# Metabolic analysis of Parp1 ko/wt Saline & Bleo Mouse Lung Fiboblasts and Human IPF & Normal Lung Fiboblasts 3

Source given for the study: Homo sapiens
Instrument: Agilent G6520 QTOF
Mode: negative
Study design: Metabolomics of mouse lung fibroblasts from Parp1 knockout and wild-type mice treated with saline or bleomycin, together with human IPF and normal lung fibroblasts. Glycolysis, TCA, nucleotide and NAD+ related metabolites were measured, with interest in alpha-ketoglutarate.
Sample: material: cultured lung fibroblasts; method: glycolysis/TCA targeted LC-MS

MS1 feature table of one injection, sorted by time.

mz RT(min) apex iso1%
211.064 29.59 5.9e2 -
249.974 29.61 6.1e2 -
118.970 29.61 5.9e2 -
183.005 29.61 5.8e2 -
1036.060 29.61 5.5e2 -
257.238 29.61 5.2e2 -
325.181 29.62 8.8e2 -
969.005 29.62 6.2e2 -
286.104 29.64 5.9e2 -
351.221 29.64 5.1e2 -
209.070 29.67 7.8e2 -
417.073 29.67 7.6e2 -
314.905 29.67 5.2e2 -
121.032 29.69 1.0e3 -
116.073 29.69 6.3e2 -
135.895 29.69 6.0e2 -
724.488 29.71 8.7e2 -
151.052 29.71 6.6e2 -
257.820 29.71 5.5e2 -
725.993 29.71 5.1e2 -
177.034 29.72 6.5e2 -
325.014 29.72 6.1e2 -
347.007 29.72 6.0e2 -
249.160 29.72 5.0e2 -
968.997 29.76 6.9e2 -
279.228 29.76 6.6e2 -
208.073 29.77 1.2e3 -
897.016 29.77 6.4e2 -
312.171 29.79 1.1e3 -
195.028 29.79 7.3e2 -
608.101 29.79 6.1e2 -
136.936 29.81 7.6e2 -
250.979 29.81 6.4e2 -
1005.008 29.81 5.2e2 -
177.038 29.82 8.0e2 -
130.087 29.82 7.8e2 -
116.926 29.82 7.1e2 -
211.064 29.82 6.6e2 -
387.014 29.82 5.3e2 -
242.215 29.82 5.3e2 -
380.987 29.84 6.5e2 -
336.897 29.84 6.4e2 -
171.101 29.86 9.0e2 -
223.021 29.86 7.4e2 -
313.164 29.86 5.4e2 -
250.039 29.87 5.9e2 -
265.147 29.89 9.5e2 -
112.983 29.89 6.2e2 -
725.986 29.89 5.9e2 -
197.808 29.89 5.2e2 -
1008.008 29.91 9.6e2 -
309.170 29.91 8.8e2 -
1034.994 29.91 8.6e2 -
897.025 29.91 7.2e2 -
785.979 29.91 5.0e2 -
357.934 29.92 5.9e2 -
935.960 29.92 5.7e2 -
279.231 29.94 6.1e2 -
312.171 29.96 1.1e3 -
136.934 29.96 8.2e2 -
257.238 29.96 5.4e2 -
225.077 29.97 6.1e2 -
271.084 29.99 8.1e2 -
271.157 29.99 7.7e2 -
199.170 30.01 8.4e2 -
299.001 30.02 1.0e3 -
151.051 30.02 8.0e2 -
269.244 30.02 7.7e2 -
271.153 30.02 7.3e2 -
176.987 30.04 7.9e2 -
303.230 30.04 7.1e2 -
723.481 30.06 7.5e2 -
209.065 30.06 7.1e2 -
726.514 30.06 5.1e2 -
173.954 30.07 6.4e2 -
593.976 30.07 5.5e2 -
195.904 30.07 5.2e2 -
330.918 30.09 1.1e3 -
325.183 30.09 9.4e2 -
325.016 30.09 7.3e2 -
263.050 30.11 1.2e3 -
1008.003 30.11 1.1e3 -
380.996 30.11 6.1e2 -
724.486 30.12 8.3e2 -
262.062 30.12 6.8e2 -
711.474 30.14 5.3e2 -
725.994 30.14 5.1e2 -
116.929 30.14 5.1e2 -
339.028 30.16 7.4e2 -
176.896 30.16 5.6e2 -
351.216 30.16 5.2e2 -
332.918 30.16 5.0e2 -
305.017 30.17 9.5e2 -
999.018 30.17 8.0e2 -
312.909 30.17 7.4e2 -
723.981 30.17 5.2e2 -
608.100 30.17 5.0e2 -
347.006 30.19 7.0e2 -
1036.048 30.19 5.4e2 -
113.021 30.21 7.1e2 -
